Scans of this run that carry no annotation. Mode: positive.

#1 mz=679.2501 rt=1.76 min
* [337.1053, 52]
* [338.1057, 9]
* [365.1361, 100]
* [366.1414, 22]

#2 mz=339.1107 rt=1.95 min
* [105.0346, 33]
* [163.0761, 17]
* [197.0109, 5]
* [212.9814, 4]
* [215.0231, 8]
* [337.1040, 100]

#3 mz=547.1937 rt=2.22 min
* [233.0780, 11]
* [337.1044, 100]
* [338.1081, 16]

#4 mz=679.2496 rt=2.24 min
* [337.1038, 39]
* [338.1098, 9]
* [365.1370, 100]
* [366.1400, 19]

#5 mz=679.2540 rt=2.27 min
* [337.1046, 61]
* [338.1064, 11]
* [365.1371, 100]
* [366.1385, 22]

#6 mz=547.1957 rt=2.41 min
* [233.0801, 12]
* [337.1051, 100]
* [338.1103, 18]

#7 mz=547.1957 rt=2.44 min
* [233.0788, 15]
* [337.1052, 100]
* [338.1083, 24]

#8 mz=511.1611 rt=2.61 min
* [233.0792, 100]
* [234.0818, 13]
* [279.0930, 4]
* [301.0739, 59]
* [302.0759, 13]
* [371.0729, 4]

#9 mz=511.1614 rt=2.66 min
* [233.0790, 100]
* [234.0817, 12]
* [279.0926, 3]
* [301.0744, 64]
* [302.0761, 12]
* [303.0728, 4]
* [371.0672, 4]

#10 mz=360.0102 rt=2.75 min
* [95.0518, 6]
* [105.0339, 70]
* [106.0371, 5]
* [163.0752, 100]
* [164.0778, 12]

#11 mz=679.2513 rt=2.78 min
* [337.1044, 51]
* [338.1086, 11]
* [365.1367, 100]
* [366.1391, 22]

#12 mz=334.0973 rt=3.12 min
* [98.9753, 4]
* [105.0333, 26]
* [106.0373, 3]
* [149.0605, 100]
* [150.0636, 9]
* [167.0699, 6]
* [215.0223, 4]
* [219.1024, 3]
* [249.1147, 4]

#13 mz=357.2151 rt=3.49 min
* [99.0451, 25]
* [105.0343, 56]
* [115.0385, 22]
* [123.1174, 41]
* [143.0952, 29]
* [145.0502, 29]
* [159.0664, 53]
* [163.0755, 39]
* [202.1078, 100]
* [216.1245, 95]

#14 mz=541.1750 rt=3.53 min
* [227.0582, 14]
* [245.0699, 66]
* [246.0733, 10]
* [263.0804, 100]
* [264.0853, 7]
* [337.1081, 11]
* [371.0816, 17]
* [389.0915, 25]
* [419.1331, 8]
* [541.1746, 63]

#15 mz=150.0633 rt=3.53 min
* [77.0401, 14]
* [95.0498, 25]
* [96.0523, 4]
* [105.0350, 100]
* [106.0422, 5]

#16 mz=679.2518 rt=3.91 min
* [337.1053, 54]
* [338.1073, 11]
* [365.0742, 3]
* [365.1360, 100]
* [366.1394, 28]
* [367.1368, 3]

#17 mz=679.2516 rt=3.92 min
* [337.1051, 52]
* [338.1058, 9]
* [365.1357, 100]
* [366.1386, 19]

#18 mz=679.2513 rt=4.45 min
* [337.1057, 57]
* [338.1087, 10]
* [365.1362, 100]
* [366.1378, 23]

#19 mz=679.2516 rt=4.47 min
* [337.1050, 57]
* [338.1069, 11]
* [365.1364, 100]
* [366.1394, 27]
* [367.1431, 4]

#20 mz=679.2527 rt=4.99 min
* [337.1050, 59]
* [338.1093, 12]
* [365.1358, 100]
* [366.1394, 19]
* [367.1385, 5]

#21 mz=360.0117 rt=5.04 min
* [105.0343, 52]
* [163.0753, 100]
* [164.0792, 8]
* [215.0220, 11]
* [285.2649, 5]

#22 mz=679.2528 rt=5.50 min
* [337.1043, 58]
* [338.1080, 12]
* [365.1363, 100]
* [366.1410, 21]
* [367.1431, 4]

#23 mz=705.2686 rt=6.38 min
* [184.0749, 3]
* [337.1051, 19]
* [338.1047, 4]
* [365.1386, 23]
* [366.1409, 7]
* [391.1513, 100]
* [392.1547, 26]
* [393.1554, 4]
* [407.0499, 11]
* [409.0587, 9]

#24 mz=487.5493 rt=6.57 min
* [149.0607, 28]
* [215.0232, 56]
* [285.0687, 24]
* [373.0768, 20]
* [391.0902, 19]
* [419.1759, 100]
* [420.1789, 32]
* [437.1880, 91]

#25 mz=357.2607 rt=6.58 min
* [105.0341, 11]
* [163.0753, 8]
* [215.0245, 2]
* [355.2779, 3]
* [357.2610, 100]

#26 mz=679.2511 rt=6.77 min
* [337.1045, 58]
* [338.1084, 9]
* [365.1365, 100]
* [366.1393, 21]
* [367.1427, 3]

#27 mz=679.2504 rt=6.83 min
* [337.1040, 42]
* [338.1060, 7]
* [365.1360, 100]
* [366.1399, 24]

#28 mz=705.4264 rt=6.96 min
* [133.0862, 12]
* [144.0795, 8]
* [184.0719, 12]
* [247.2126, 8]
* [365.1378, 54]
* [366.1378, 13]
* [407.0551, 24]
* [409.0550, 14]
* [702.4234, 11]
* [705.4228, 100]

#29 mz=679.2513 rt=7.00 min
* [337.1042, 58]
* [338.1083, 15]
* [365.1365, 100]
* [366.1385, 26]
* [391.0896, 3]

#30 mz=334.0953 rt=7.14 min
* [105.0337, 33]
* [149.0602, 100]
* [150.0629, 10]
* [197.0140, 5]
* [215.0213, 14]

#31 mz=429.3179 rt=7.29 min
* [105.0342, 8]
* [149.0592, 7]
* [215.0233, 6]
* [267.0548, 5]
* [407.0583, 10]
* [429.3185, 100]

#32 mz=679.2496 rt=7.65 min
* [337.1042, 46]
* [338.1080, 8]
* [365.1348, 100]
* [366.1394, 18]

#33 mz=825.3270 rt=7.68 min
* [337.1041, 14]
* [511.2088, 100]
* [512.2117, 34]
* [513.2148, 5]

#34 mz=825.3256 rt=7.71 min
* [337.1041, 13]
* [511.2087, 100]
* [512.2119, 36]
* [513.2164, 6]

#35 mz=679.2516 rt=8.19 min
* [337.1047, 45]
* [338.1093, 6]
* [365.1363, 100]
* [366.1388, 19]

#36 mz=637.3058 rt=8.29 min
* [147.1172, 6]
* [337.0234, 24]
* [393.0865, 34]
* [394.0902, 6]
* [525.1808, 31]
* [526.1826, 9]
* [581.2430, 100]
* [582.2459, 31]
* [583.2495, 6]
* [637.3055, 39]

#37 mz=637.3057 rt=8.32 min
* [147.1177, 8]
* [337.0235, 30]
* [393.0865, 39]
* [394.0895, 7]
* [469.1174, 6]
* [525.1801, 34]
* [526.1834, 9]
* [581.2427, 100]
* [582.2460, 33]
* [637.3053, 36]

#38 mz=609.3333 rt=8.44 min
* [337.1043, 9]
* [606.4044, 4]
* [609.3371, 100]

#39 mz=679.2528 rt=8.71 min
* [337.1042, 43]
* [338.1057, 9]
* [365.1361, 100]
* [366.1395, 19]

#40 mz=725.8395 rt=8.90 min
* [117.0916, 7]
* [175.1273, 6]
* [337.1043, 16]
* [409.2622, 9]
* [438.2860, 8]
* [447.2918, 10]
* [496.3255, 14]
* [621.4185, 9]
* [679.4585, 8]
* [725.8337, 100]

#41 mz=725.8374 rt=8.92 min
* [117.0916, 10]
* [337.1053, 9]
* [365.1364, 6]
* [380.2484, 6]
* [389.2452, 10]
* [409.2683, 11]
* [447.2967, 7]
* [467.3072, 7]
* [496.3318, 10]
* [725.8321, 100]

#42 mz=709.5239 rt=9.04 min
* [108.0873, 12]
* [117.0914, 15]
* [175.1322, 11]
* [184.0741, 10]
* [233.1760, 14]
* [337.1021, 14]
* [365.1370, 100]
* [366.1390, 23]
* [523.4680, 10]
* [706.4799, 12]

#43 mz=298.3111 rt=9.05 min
* [71.0881, 4]
* [298.3097, 100]

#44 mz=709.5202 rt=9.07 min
* [108.0869, 9]
* [115.0761, 14]
* [117.0909, 14]
* [157.1217, 10]
* [175.1336, 13]
* [365.1358, 100]
* [366.1379, 22]
* [523.4706, 10]
* [706.4846, 12]
* [706.8196, 10]

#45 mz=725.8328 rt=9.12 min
* [175.1331, 6]
* [380.2468, 7]
* [409.2686, 7]
* [438.2874, 8]
* [447.2934, 7]
* [467.3101, 8]
* [496.3331, 7]
* [505.3343, 8]
* [525.3551, 6]
* [725.8332, 100]

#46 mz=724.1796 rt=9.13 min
* [117.0918, 96]
* [380.2464, 95]
* [389.2484, 100]
* [438.2893, 78]
* [438.7937, 74]
* [447.2934, 77]
* [467.3092, 76]
* [467.8143, 87]
* [505.3318, 85]
* [679.4545, 90]

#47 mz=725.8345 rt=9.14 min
* [117.0922, 7]
* [380.2455, 7]
* [438.2868, 7]
* [447.2961, 11]
* [467.3080, 7]
* [467.8102, 7]
* [496.3361, 6]
* [505.3346, 6]
* [621.4204, 8]
* [725.8329, 100]

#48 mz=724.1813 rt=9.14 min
* [117.0911, 88]
* [184.0727, 72]
* [389.2512, 76]
* [409.7682, 65]
* [438.7918, 100]
* [447.2945, 97]
* [467.3110, 95]
* [496.3321, 96]
* [505.3391, 87]
* [679.4622, 65]

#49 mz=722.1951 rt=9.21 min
* [117.0914, 56]
* [351.2266, 49]
* [380.2463, 49]
* [409.2671, 100]
* [438.2886, 62]
* [447.2916, 69]
* [467.3093, 73]
* [467.8146, 56]
* [496.3333, 70]
* [496.8321, 48]

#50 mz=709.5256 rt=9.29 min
* [87.0443, 17]
* [108.0867, 50]
* [115.0767, 24]
* [117.0913, 42]
* [137.1074, 18]
* [157.1219, 22]
* [175.1329, 26]
* [233.1751, 21]
* [365.1371, 100]
* [366.1401, 23]

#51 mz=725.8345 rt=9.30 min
* [117.0922, 6]
* [175.1351, 5]
* [380.2465, 5]
* [389.2473, 6]
* [409.2695, 6]
* [447.2934, 8]
* [467.3111, 8]
* [496.3310, 7]
* [679.4570, 6]
* [725.8337, 100]

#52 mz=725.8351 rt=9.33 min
* [409.2688, 6]
* [438.2885, 8]
* [438.7891, 5]
* [447.2921, 7]
* [467.3108, 8]
* [496.3315, 5]
* [554.3732, 5]
* [621.4132, 4]
* [679.4611, 6]
* [725.8333, 100]

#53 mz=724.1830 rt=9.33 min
* [175.1329, 65]
* [380.2484, 67]
* [389.2497, 88]
* [409.2667, 72]
* [438.2910, 97]
* [447.2903, 76]
* [467.3086, 100]
* [496.3284, 77]
* [621.4197, 74]
* [679.4607, 94]

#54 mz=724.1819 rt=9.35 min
* [117.0924, 65]
* [389.2494, 84]
* [409.2646, 73]
* [438.2879, 80]
* [447.2932, 96]
* [467.3088, 100]
* [496.3330, 79]
* [505.3321, 86]
* [621.4156, 64]
* [679.4579, 89]

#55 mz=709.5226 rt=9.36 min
* [99.0811, 23]
* [108.0862, 65]
* [115.0756, 19]
* [117.0915, 40]
* [137.1075, 19]
* [157.1238, 27]
* [175.1326, 56]
* [233.1744, 26]
* [365.1369, 100]
* [366.1398, 22]

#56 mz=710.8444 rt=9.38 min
* [87.0448, 37]
* [108.0873, 68]
* [115.0753, 31]
* [117.0918, 100]
* [137.1073, 48]
* [157.1245, 45]
* [175.1330, 100]
* [233.1751, 46]
* [365.1370, 66]
* [505.3372, 30]

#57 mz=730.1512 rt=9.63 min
* [117.0919, 4]
* [184.0732, 100]
* [185.0751, 4]
* [563.3705, 4]
* [591.5394, 9]
* [725.8345, 4]
* [726.1701, 13]
* [726.5029, 68]
* [726.8387, 37]
* [727.1724, 12]

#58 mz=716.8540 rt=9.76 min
* [117.0910, 57]
* [175.1326, 47]
* [380.2485, 52]
* [409.2657, 80]
* [438.2881, 95]
* [447.2932, 78]
* [467.3124, 100]
* [496.3307, 73]
* [505.3323, 51]
* [525.3524, 55]

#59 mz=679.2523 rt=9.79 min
* [337.1053, 46]
* [338.1085, 10]
* [365.1361, 100]
* [366.1399, 25]

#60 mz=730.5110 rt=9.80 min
* [108.0876, 6]
* [117.0931, 9]
* [157.1203, 7]
* [175.1340, 10]
* [184.0728, 100]
* [337.1054, 8]
* [591.5340, 9]
* [726.5072, 14]
* [726.8394, 28]
* [727.1746, 14]

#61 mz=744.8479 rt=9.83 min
* [117.0918, 9]
* [184.0742, 7]
* [389.2544, 7]
* [438.2924, 10]
* [467.3116, 14]
* [563.3753, 11]
* [725.5129, 8]
* [725.8382, 12]
* [726.1681, 12]
* [744.8475, 100]

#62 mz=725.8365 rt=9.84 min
* [117.0924, 9]
* [175.1333, 6]
* [409.2668, 6]
* [438.2879, 6]
* [447.2939, 7]
* [467.3111, 8]
* [525.3522, 7]
* [563.3773, 6]
* [621.4195, 7]
* [725.8340, 100]

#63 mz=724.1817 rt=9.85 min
* [117.0924, 91]
* [175.1340, 80]
* [380.2437, 75]
* [389.2533, 90]
* [438.2861, 92]
* [438.7888, 75]
* [447.2953, 94]
* [496.3300, 100]
* [621.4134, 81]
* [679.4630, 80]

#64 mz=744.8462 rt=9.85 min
* [186.1253, 7]
* [365.1395, 7]
* [389.2515, 9]
* [409.2683, 10]
* [438.2830, 7]
* [447.2957, 6]
* [467.3065, 8]
* [496.3324, 7]
* [621.4301, 8]
* [744.8461, 100]

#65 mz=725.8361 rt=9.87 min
* [117.0913, 9]
* [175.1331, 6]
* [409.2675, 6]
* [438.2896, 6]
* [447.2931, 6]
* [467.3096, 5]
* [496.3293, 7]
* [505.3379, 5]
* [679.4616, 7]
* [725.8337, 100]

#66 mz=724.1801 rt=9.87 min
* [117.0920, 100]
* [175.1317, 70]
* [409.2679, 64]
* [438.2895, 92]
* [438.7896, 71]
* [447.2920, 92]
* [467.3140, 65]
* [496.3306, 73]
* [563.3791, 70]
* [621.4127, 64]

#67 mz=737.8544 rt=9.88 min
* [175.1347, 8]
* [184.0741, 100]
* [438.2893, 13]
* [447.2964, 8]
* [467.3110, 8]
* [496.3336, 13]
* [563.3746, 8]
* [734.8350, 8]
* [735.1655, 9]
* [735.5005, 9]

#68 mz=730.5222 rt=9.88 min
* [87.0452, 8]
* [108.0861, 9]
* [115.0754, 14]
* [117.0916, 13]
* [137.1071, 9]
* [175.1331, 13]
* [184.0737, 100]
* [726.8425, 19]
* [727.1750, 10]
* [727.5024, 8]

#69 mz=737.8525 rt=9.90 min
* [117.0917, 12]
* [157.1240, 8]
* [184.0737, 100]
* [409.2669, 8]
* [438.2873, 14]
* [447.2942, 13]
* [496.3336, 11]
* [734.8344, 11]
* [735.1690, 8]
* [735.4980, 8]

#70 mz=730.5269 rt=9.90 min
* [108.0863, 22]
* [115.0764, 17]
* [117.0914, 19]
* [157.1213, 15]
* [175.1326, 22]
* [184.0742, 100]
* [233.1765, 15]
* [679.4592, 14]
* [726.8405, 26]
* [727.1782, 13]

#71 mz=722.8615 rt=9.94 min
* [117.0912, 69]
* [186.1250, 57]
* [409.2649, 78]
* [438.2870, 54]
* [447.2921, 87]
* [467.3083, 100]
* [467.8110, 59]
* [496.3281, 55]
* [505.3344, 56]
* [679.4562, 56]

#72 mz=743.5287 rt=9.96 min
* [117.0902, 70]
* [157.1241, 59]
* [409.2686, 99]
* [438.2896, 88]
* [447.2945, 100]
* [467.3076, 58]
* [505.3364, 93]
* [525.3509, 70]
* [554.3694, 62]
* [737.5016, 63]

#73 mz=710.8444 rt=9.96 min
* [108.0862, 32]
* [117.0914, 32]
* [137.1077, 16]
* [157.1221, 14]
* [175.1333, 24]
* [233.1760, 19]
* [337.1074, 17]
* [365.1367, 100]
* [366.1374, 50]
* [505.3295, 13]

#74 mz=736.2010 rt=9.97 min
* [117.0908, 20]
* [175.1333, 17]
* [184.0727, 100]
* [409.2732, 17]
* [438.2881, 20]
* [447.2924, 20]
* [467.3089, 20]
* [496.3311, 14]
* [505.3282, 15]
* [525.3519, 17]

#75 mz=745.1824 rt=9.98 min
* [380.2490, 6]
* [409.2643, 8]
* [438.2913, 10]
* [447.2921, 7]
* [467.3103, 9]
* [496.3283, 7]
* [563.3776, 6]
* [621.4189, 6]
* [737.5024, 8]
* [745.1815, 100]

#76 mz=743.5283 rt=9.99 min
* [175.1330, 53]
* [380.2471, 54]
* [389.2520, 61]
* [409.2705, 60]
* [438.2898, 100]
* [467.3104, 73]
* [496.3280, 69]
* [505.3347, 53]
* [563.3766, 49]
* [737.5016, 60]

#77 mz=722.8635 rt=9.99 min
* [87.0458, 39]
* [99.0826, 38]
* [117.0909, 90]
* [175.1335, 100]
* [409.2689, 43]
* [438.2876, 54]
* [447.2901, 49]
* [467.3081, 51]
* [496.3272, 35]
* [505.3345, 37]

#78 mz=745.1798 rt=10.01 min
* [409.2694, 7]
* [438.2900, 9]
* [447.2924, 9]
* [467.3105, 7]
* [496.3288, 6]
* [505.3391, 6]
* [525.3540, 6]
* [563.3746, 5]
* [737.5022, 6]
* [745.1807, 100]

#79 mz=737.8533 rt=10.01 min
* [117.0916, 36]
* [175.1339, 40]
* [184.0739, 100]
* [380.2465, 35]
* [409.2671, 37]
* [438.2906, 43]
* [447.2932, 43]
* [467.3091, 43]
* [496.3321, 39]
* [505.3327, 39]

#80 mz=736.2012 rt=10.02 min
* [117.0908, 27]
* [175.1321, 25]
* [184.0738, 100]
* [389.2517, 39]
* [409.2685, 32]
* [438.2872, 49]
* [447.2928, 31]
* [467.3108, 54]
* [496.3354, 31]
* [505.3338, 30]

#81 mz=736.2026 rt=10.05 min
* [117.0923, 55]
* [184.0743, 100]
* [351.2259, 40]
* [380.2461, 47]
* [389.2516, 39]
* [438.2894, 62]
* [467.3097, 51]
* [467.8077, 35]
* [496.3286, 39]
* [621.4197, 42]

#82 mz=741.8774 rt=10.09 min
* [117.0914, 70]
* [389.2510, 53]
* [409.2680, 63]
* [438.2878, 100]
* [438.7905, 48]
* [467.3094, 72]
* [496.3316, 69]
* [505.3398, 62]
* [525.3536, 54]
* [737.4971, 48]

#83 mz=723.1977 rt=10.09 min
* [87.0442, 36]
* [99.0819, 33]
* [108.0854, 33]
* [115.0739, 24]
* [117.0919, 100]
* [157.1240, 28]
* [175.1328, 75]
* [233.1758, 30]
* [467.3067, 27]
* [679.4556, 25]

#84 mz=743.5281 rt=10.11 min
* [117.0907, 95]
* [175.1331, 67]
* [409.2688, 94]
* [438.2890, 100]
* [447.2932, 71]
* [467.3084, 88]
* [496.3308, 96]
* [505.3347, 86]
* [621.4180, 61]
* [737.5034, 90]

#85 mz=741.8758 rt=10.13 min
* [117.0920, 70]
* [175.1335, 64]
* [409.2670, 100]
* [438.2874, 91]
* [467.3099, 90]
* [467.8102, 61]
* [496.3312, 94]
* [505.3354, 63]
* [679.4625, 79]
* [737.5016, 65]

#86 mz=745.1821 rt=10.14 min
* [117.0914, 8]
* [389.2518, 5]
* [409.2680, 9]
* [438.2890, 9]
* [447.2923, 5]
* [467.3098, 11]
* [496.3311, 7]
* [621.4226, 5]
* [737.5016, 7]
* [745.1815, 100]

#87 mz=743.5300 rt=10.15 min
* [117.0908, 64]
* [175.1334, 52]
* [409.2681, 64]
* [438.2906, 100]
* [447.2928, 80]
* [467.3093, 79]
* [496.3286, 63]
* [563.3765, 60]
* [621.4191, 55]
* [737.5045, 75]

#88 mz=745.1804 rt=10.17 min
* [117.0914, 6]
* [380.2456, 5]
* [409.2676, 6]
* [438.2894, 8]
* [447.2917, 6]
* [467.3074, 8]
* [496.3328, 7]
* [505.3351, 6]
* [737.5045, 7]
* [745.1812, 100]

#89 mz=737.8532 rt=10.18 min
* [117.0907, 73]
* [175.1335, 74]
* [389.2491, 69]
* [409.2678, 100]
* [438.2870, 100]
* [447.2917, 96]
* [467.3081, 91]
* [496.3293, 77]
* [505.3334, 71]
* [525.3499, 81]

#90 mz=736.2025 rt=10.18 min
* [117.0917, 64]
* [175.1331, 69]
* [186.1246, 55]
* [389.2501, 66]
* [409.2684, 98]
* [438.2896, 100]
* [447.2918, 66]
* [467.3086, 81]
* [496.3310, 68]
* [505.3351, 69]

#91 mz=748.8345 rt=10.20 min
* [744.8456, 7]
* [745.1818, 100]
* [745.5152, 83]
* [745.8497, 46]
* [746.1852, 18]
* [746.5193, 5]

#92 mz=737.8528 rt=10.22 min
* [117.0911, 100]
* [175.1333, 74]
* [380.2472, 64]
* [389.2512, 72]
* [409.2659, 87]
* [438.2886, 81]
* [447.2921, 89]
* [467.3094, 90]
* [496.3305, 75]
* [505.3354, 61]

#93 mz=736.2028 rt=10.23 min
* [117.0908, 69]
* [175.1328, 61]
* [233.1758, 46]
* [380.2441, 54]
* [409.2670, 81]
* [438.2891, 85]
* [447.2912, 82]
* [467.3106, 100]
* [496.3300, 67]
* [505.3343, 56]

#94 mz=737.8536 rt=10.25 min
* [117.0910, 89]
* [175.1331, 70]
* [389.2507, 80]
* [438.2874, 86]
* [447.2911, 100]
* [467.3109, 83]
* [496.3306, 85]
* [505.3361, 77]
* [525.3504, 68]
* [563.3764, 69]

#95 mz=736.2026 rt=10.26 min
* [117.0909, 66]
* [175.1334, 54]
* [380.2453, 64]
* [389.2504, 66]
* [409.2681, 66]
* [438.2900, 100]
* [447.2914, 83]
* [467.3090, 93]
* [496.3294, 70]
* [505.3359, 56]

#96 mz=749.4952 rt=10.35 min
* [117.0908, 5]
* [232.1113, 6]
* [621.4205, 6]
* [679.4675, 6]
* [745.5156, 29]
* [745.8482, 100]
* [746.1866, 49]
* [746.5180, 19]
* [746.8596, 6]
* [749.4933, 6]

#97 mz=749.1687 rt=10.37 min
* [203.0931, 4]
* [679.4560, 3]
* [737.5060, 3]
* [745.1802, 14]
* [745.5155, 100]
* [745.8478, 69]
* [746.1830, 36]
* [746.5195, 10]

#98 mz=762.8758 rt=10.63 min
* [117.0912, 77]
* [157.1253, 70]
* [175.1339, 72]
* [409.2695, 75]
* [438.2888, 100]
* [467.3052, 79]
* [496.3258, 83]
* [525.3582, 67]
* [621.4221, 77]
* [737.5025, 88]

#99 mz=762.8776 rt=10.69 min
* [117.0910, 52]
* [186.1243, 51]
* [380.2469, 59]
* [438.2886, 73]
* [467.3068, 100]
* [496.3323, 70]
* [505.3323, 56]
* [621.4222, 65]
* [679.4675, 57]
* [737.5032, 100]

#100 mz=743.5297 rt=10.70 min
* [87.0470, 69]
* [117.0914, 100]
* [175.1343, 67]
* [389.2492, 70]
* [409.2646, 74]
* [467.3053, 97]
* [496.3320, 96]
* [525.3474, 74]
* [563.3707, 67]
* [679.4524, 82]

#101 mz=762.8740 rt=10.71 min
* [117.0911, 100]
* [175.1313, 75]
* [389.2531, 86]
* [409.2674, 69]
* [438.2897, 94]
* [467.3127, 71]
* [496.3288, 90]
* [583.3926, 75]
* [621.4170, 79]
* [737.5078, 78]

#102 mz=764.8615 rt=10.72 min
* [117.0922, 11]
* [380.2448, 13]
* [409.2678, 17]
* [438.2885, 21]
* [467.3099, 16]
* [496.3324, 11]
* [525.3517, 11]
* [679.4585, 15]
* [737.5059, 12]
* [764.8641, 100]

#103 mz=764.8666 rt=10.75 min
* [117.0910, 12]
* [186.1240, 16]
* [409.2665, 18]
* [438.2858, 15]
* [438.7899, 12]
* [447.2930, 16]
* [467.3092, 21]
* [496.3301, 16]
* [737.5087, 20]
* [764.8632, 100]

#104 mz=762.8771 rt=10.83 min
* [117.0924, 91]
* [186.1246, 58]
* [409.2679, 100]
* [438.2921, 68]
* [467.3125, 91]
* [496.3301, 70]
* [505.3328, 66]
* [621.4203, 64]
* [679.4618, 88]
* [737.4982, 69]

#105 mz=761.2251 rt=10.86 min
* [117.0906, 60]
* [409.2679, 89]
* [438.2888, 100]
* [438.7928, 54]
* [447.2921, 74]
* [467.3105, 85]
* [496.3300, 63]
* [505.3329, 62]
* [679.4572, 54]
* [737.5015, 55]

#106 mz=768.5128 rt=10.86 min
* [232.1143, 4]
* [290.1533, 5]
* [679.4562, 6]
* [737.5013, 5]
* [764.1987, 4]
* [764.5317, 25]
* [764.8634, 100]
* [765.1949, 48]
* [765.5347, 31]
* [765.8672, 7]

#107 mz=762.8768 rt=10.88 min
* [117.0910, 92]
* [175.1320, 83]
* [389.2518, 74]
* [409.2661, 100]
* [438.2870, 80]
* [447.2919, 69]
* [467.3098, 84]
* [496.3305, 76]
* [621.4223, 83]
* [737.5076, 69]

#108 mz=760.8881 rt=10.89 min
* [117.0918, 56]
* [389.2487, 56]
* [409.2682, 65]
* [438.2885, 100]
* [447.2914, 61]
* [467.3091, 79]
* [467.8124, 53]
* [496.3319, 71]
* [505.3337, 54]
* [679.4578, 62]

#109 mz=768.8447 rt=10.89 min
* [155.0791, 7]
* [232.1158, 7]
* [365.1498, 7]
* [737.5034, 8]
* [764.5286, 11]
* [764.8625, 24]
* [765.1967, 100]
* [765.5341, 40]
* [765.8714, 16]
* [766.1932, 6]

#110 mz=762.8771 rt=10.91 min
* [117.0918, 82]
* [409.2668, 80]
* [438.2902, 72]
* [447.2948, 66]
* [467.3062, 65]
* [496.3306, 100]
* [525.3536, 57]
* [621.4172, 62]
* [679.4604, 59]
* [737.4974, 58]

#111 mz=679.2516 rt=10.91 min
* [337.1049, 65]
* [338.1082, 11]
* [365.1360, 100]
* [366.1402, 27]
* [367.1478, 5]

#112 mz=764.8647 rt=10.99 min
* [117.0919, 11]
* [409.2666, 16]
* [438.2887, 14]
* [447.2906, 13]
* [467.3095, 15]
* [496.3290, 16]
* [505.3378, 11]
* [621.4149, 10]
* [737.5015, 13]
* [764.8638, 100]

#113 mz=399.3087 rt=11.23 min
* [115.9650, 29]
* [117.9593, 13]
* [133.9756, 18]
* [327.9861, 5]
* [373.9596, 8]
* [375.9589, 6]
* [379.3131, 6]
* [393.9739, 6]
* [399.3084, 100]

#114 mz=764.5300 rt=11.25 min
* [99.0838, 6]
* [380.2505, 7]
* [389.2508, 7]
* [409.2660, 9]
* [467.3112, 8]
* [496.3332, 8]
* [505.3408, 7]
* [563.3759, 6]
* [737.5082, 9]
* [764.5293, 100]

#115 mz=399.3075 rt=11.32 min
* [115.9651, 22]
* [116.9717, 14]
* [118.9695, 11]
* [133.9753, 13]
* [264.0991, 6]
* [352.6810, 12]
* [353.1823, 7]
* [399.3074, 100]

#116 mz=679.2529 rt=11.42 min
* [337.1038, 45]
* [338.1102, 10]
* [365.1366, 100]
* [366.1384, 15]

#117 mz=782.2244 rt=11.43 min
* [117.0903, 90]
* [438.2892, 100]
* [447.2906, 96]
* [467.3106, 74]
* [496.3234, 92]
* [525.3550, 69]
* [583.3850, 64]
* [621.4169, 66]
* [679.4597, 68]
* [737.5085, 88]

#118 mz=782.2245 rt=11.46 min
* [117.0919, 72]
* [447.2956, 54]
* [467.3094, 94]
* [467.8167, 52]
* [496.3332, 100]
* [505.3364, 43]
* [525.3505, 50]
* [525.8594, 45]
* [621.4180, 48]
* [679.4622, 46]

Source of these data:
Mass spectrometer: maXis
Run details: method: C18 RP-UPLC maXis Impact positive mode; run type: blank
Accession: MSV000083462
